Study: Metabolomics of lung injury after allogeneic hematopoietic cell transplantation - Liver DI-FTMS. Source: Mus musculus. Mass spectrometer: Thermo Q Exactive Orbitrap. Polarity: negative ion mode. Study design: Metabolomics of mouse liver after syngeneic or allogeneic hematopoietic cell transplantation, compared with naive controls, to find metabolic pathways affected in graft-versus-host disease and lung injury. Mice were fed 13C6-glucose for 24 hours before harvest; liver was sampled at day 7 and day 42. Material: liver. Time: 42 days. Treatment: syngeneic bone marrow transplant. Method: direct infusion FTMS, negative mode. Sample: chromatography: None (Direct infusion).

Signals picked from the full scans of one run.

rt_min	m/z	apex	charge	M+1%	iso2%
2.94	714.509	5.5e4	-	-	-
2.94	799.547	5.4e4	-	-	-
2.94	796.166	5.4e4	-	-	-
2.94	531.306	5.2e4	-	-	-
2.94	452.984	5.2e4	-	-	-
2.94	1272.819	5.1e4	-	-	-
2.94	532.300	4.8e4	-	-	-
2.94	847.648	4.8e4	-	-	-
2.94	828.591	4.4e4	-	-	-
3.21	473.283	6.3e6	-	-	-
3.21	516.956	4.2e4	-	-	-
3.30	776.556	4.0e4	-	-	-
3.30	792.546	3.8e4	-	-	-
3.39	850.579	7.9e4	-	-	-
3.48	490.282	4.6e4	-	-	-
3.66	897.592	4.0e4	-	-	-
3.75	808.587	4.9e4	-	-	-
3.75	718.614	4.5e4	-	-	-
3.93	769.504	5.7e4	-	-	-
3.93	892.726	4.8e4	-	-	-
3.93	872.577	4.7e4	-	-	-
3.93	522.903	4.5e4	-	-	-
3.93	799.566	4.3e4	-	-	-
3.93	828.591	4.1e4	-	-	-
4.02	724.990	1.2e5	-	-	-
4.02	202.080	5.3e4	-	-	-
4.02	814.518	4.6e4	-	-	-
4.02	1020.843	4.4e4	-	-	-
4.02	1167.258	4.1e4	-	-	-
4.11	657.497	4.1e4	-	-	-
4.11	638.514	4.1e4	-	-	-
4.11	628.472	3.8e4	-	-	-
4.20	741.528	4.7e4	-	-	-
4.20	894.732	4.4e4	-	-	-
4.38	724.990	1.1e5	-	-	-
4.38	872.576	4.3e4	-	-	-
4.56	1254.715	4.8e4	-	-	-
4.65	868.564	1.1e5	-	-	-
4.74	895.736	4.3e4	-	-	-
4.83	235.171	2.4e5	-	-	-
5.01	798.562	5.7e4	-	-	-
5.01	892.725	4.9e4	-	-	-
5.10	799.557	1.2e5	-	-	-
5.10	851.588	6.3e4	-	-	-
5.10	827.587	5.1e4	-	-	-
5.10	777.560	4.9e4	-	-	-
5.10	1387.819	4.6e4	-	-	-
5.10	796.556	4.6e4	-	-	-
5.10	1354.709	4.6e4	-	-	-
5.10	631.500	4.4e4	-	-	-
5.10	896.589	4.4e4	-	-	-
5.10	821.522	4.4e4	-	-	-
5.10	851.574	4.3e4	-	-	-
5.10	750.546	4.0e4	-	-	-
5.19	768.547	1.4e5	1	63	-
5.19	868.564	1.2e5	-	-	-
5.19	724.990	1.0e5	-	-	-
5.19	1462.337	5.0e4	-	-	-
5.19	639.527	4.8e4	-	-	-
5.19	659.513	4.7e4	-	-	-
5.19	236.106	4.6e4	-	-	-
5.19	1460.340	4.6e4	-	-	-
5.19	772.561	4.5e4	-	-	-
5.19	684.589	4.5e4	-	-	-
5.19	814.544	4.4e4	-	-	-
5.19	776.557	4.3e4	-	-	-
5.19	1019.220	4.0e4	-	-	-
5.28	1563.804	5.0e4	-	-	-
5.28	893.723	4.5e4	-	-	-
5.37	889.708	4.9e4	-	-	-
5.46	454.981	4.3e4	-	-	-
5.55	901.605	5.3e4	-	-	-
5.55	748.523	4.9e4	-	-	-
5.55	452.984	4.9e4	-	-	-
5.55	827.587	4.8e4	-	-	-
5.55	897.592	4.2e4	-	-	-
5.64	473.283	6.8e6	-	-	-
5.64	724.990	1.2e5	-	-	-
5.64	795.520	5.9e4	-	-	-
5.64	686.605	4.9e4	-	-	-
5.64	637.511	4.7e4	-	-	-
5.64	743.526	4.4e4	-	-	-
5.64	683.522	4.2e4	-	-	-
5.64	628.472	4.1e4	-	-	-
5.64	828.591	4.1e4	-	-	-
5.64	1459.340	3.7e4	-	-	-
5.73	793.504	5.1e4	-	-	-
5.73	372.304	4.3e4	-	-	-
5.82	769.504	5.2e4	-	-	-
5.82	1165.841	4.8e4	-	-	-
5.82	1365.829	4.0e4	-	-	-
6.09	657.497	4.4e4	-	-	-
6.18	724.990	1.0e5	-	-	-
6.18	684.599	4.4e4	-	-	-
6.18	790.504	4.3e4	-	-	-
6.18	892.724	4.0e4	-	-	-
6.27	898.595	3.7e4	-	-	-
6.45	350.970	4.7e4	-	-	-
6.63	219.082	6.3e4	-	-	-
6.63	332.980	5.1e4	-	-	-
6.72	824.578	1.2e5	-	-	-
6.72	772.561	4.1e4	-	-	-
6.81	868.564	1.2e5	-	-	-
6.81	750.546	4.1e4	-	-	-
6.90	788.581	4.6e4	-	-	-
6.90	1324.814	3.9e4	-	-	-
6.90	1448.971	3.7e4	-	-	-
6.99	1441.804	4.8e4	-	-	-
6.99	796.555	4.7e4	-	-	-
6.99	792.546	4.5e4	-	-	-
6.99	814.518	4.2e4	-	-	-
7.08	473.283	6.2e6	-	-	-
7.08	724.990	1.0e5	-	-	-
7.08	256.237	5.5e4	-	-	-
7.08	892.725	4.7e4	-	-	-
7.17	202.080	5.0e4	-	-	-
7.17	915.723	4.4e4	-	-	-
7.17	685.611	4.2e4	-	-	-
7.17	637.511	4.0e4	-	-	-
7.17	736.990	3.7e4	-	-	-
7.44	454.981	4.0e4	-	-	-
7.53	824.577	1.1e5	-	-	-
7.53	892.725	4.8e4	1	87	106
7.53	1462.337	4.6e4	-	-	-
7.53	508.887	4.5e4	-	-	-
7.62	720.861	4.4e4	-	-	-
7.71	1460.340	4.7e4	-	-	-
7.71	638.514	3.8e4	-	-	-
7.80	987.844	6.9e4	-	-	-
7.80	1272.819	4.9e4	-	-	-
7.80	953.842	4.7e4	-	-	-
7.80	896.740	4.4e4	-	-	-
7.89	868.564	1.3e5	-	-	-
7.89	890.711	4.1e4	-	-	-
7.98	454.981	5.0e4	-	-	-
7.98	1119.827	4.8e4	-	-	-
7.98	795.520	4.3e4	-	-	-
8.16	814.518	4.7e4	-	-	-
8.25	889.708	5.5e4	-	-	-
8.34	824.577	1.2e5	-	-	-
8.34	350.970	5.1e4	-	-	-
8.34	915.723	5.0e4	-	-	-
8.34	945.201	4.2e4	-	-	-
8.43	202.079	4.8e6	-	-	-
8.43	821.568	1.9e5	-	-	-
8.43	799.557	1.4e5	1	64	-
8.43	1093.239	5.0e4	-	-	-
8.43	830.580	4.7e4	-	-	-
8.43	796.555	4.5e4	-	-	-
8.43	846.580	4.4e4	-	-	-
8.43	788.580	4.4e4	-	-	-
8.43	750.546	4.2e4	-	-	-
8.60	1019.220	5.1e4	-	-	-
8.60	1588.683	4.0e4	-	-	-
8.69	891.722	7.6e4	-	-	-
8.69	772.561	4.9e4	-	-	-
8.69	637.511	4.0e4	-	-	-
8.78	872.578	5.3e4	-	-	-
8.78	792.546	5.1e4	-	-	-
8.78	894.733	4.5e4	-	-	-
8.96	473.283	7.7e6	-	-	-
8.96	821.524	5.1e4	-	-	-
8.96	332.980	5.1e4	-	-	-
8.96	657.497	4.5e4	-	-	-
8.96	1324.814	4.5e4	-	-	-
8.96	682.519	4.1e4	-	-	-
9.05	768.547	1.5e5	1	56	-
9.05	1286.705	5.0e4	-	-	-
9.05	720.861	4.7e4	-	-	-
9.14	1487.813	4.6e4	-	-	-
9.23	473.283	8.1e6	-	-	-
9.23	236.106	4.5e4	-	-	-
9.32	1462.337	5.1e4	-	-	-
9.32	773.546	5.1e4	-	-	-
9.50	868.564	1.2e5	-	-	-
9.50	1422.698	5.4e4	-	-	-
9.50	814.518	5.0e4	-	-	-
9.50	847.648	4.9e4	-	-	-
9.50	1566.700	4.7e4	-	-	-
9.68	173.442	8.9e4	-	-	-
9.68	850.584	8.9e4	-	-	-
9.77	828.565	5.2e4	-	-	-
9.77	776.546	5.0e4	-	-	-
9.77	869.526	4.3e4	-	-	-
9.86	737.998	5.3e4	-	-	-
9.95	792.546	5.0e4	-	-	-
9.95	889.708	4.1e4	-	-	-
10.31	202.079	5.1e6	-	-	-
